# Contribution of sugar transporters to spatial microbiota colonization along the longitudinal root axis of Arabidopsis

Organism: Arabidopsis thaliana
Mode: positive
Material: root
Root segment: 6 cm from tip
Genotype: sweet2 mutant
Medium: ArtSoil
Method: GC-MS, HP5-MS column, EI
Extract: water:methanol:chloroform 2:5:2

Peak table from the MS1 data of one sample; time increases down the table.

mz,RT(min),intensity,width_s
159.0,8.65,3.6e3,2
143.0,8.65,3.3e3,2
88.0,8.65,3.2e3,2
96.0,8.65,2.8e3,2
215.0,8.65,1.7e3,2
81.0,8.65,1.6e3,3
61.0,8.66,1.5e4,2
178.0,8.66,1.3e4,2
107.0,8.66,1.2e4,2
239.0,8.66,1.1e4,2
145.0,8.66,1.1e4,2
120.0,8.66,9.5e3,2
297.1,8.66,7.0e3,2
176.0,8.66,6.9e3,2
91.0,8.66,5.5e3,2
164.0,8.66,5.4e3,1
387.1,8.66,5.3e3,1
89.8,8.66,4.2e3,2
105.9,8.66,4.1e3,2
237.0,8.66,3.9e3,2
241.0,8.66,3.5e3,2
161.0,8.66,8.0e3,1
224.1,8.66,4.4e3,2
252.0,8.66,2.7e3,1
295.0,8.66,2.1e3,2
162.0,8.66,2.1e3,2
311.0,8.66,1.7e3,1
359.0,8.66,1.6e3,2
312.0,8.66,1.6e3,2
93.0,8.66,2.5e3,2
281.0,8.66,1.8e3,2
95.0,8.66,1.6e3,3
110.0,8.70,3.1e3,4
238.0,8.70,2.7e3,2
224.0,8.70,4.0e3,1
254.0,8.70,3.1e3,2
217.0,8.70,1.8e3,2
286.1,8.71,2.4e3,2
146.1,8.71,7.2e3,2
130.0,8.72,8.8e3,3
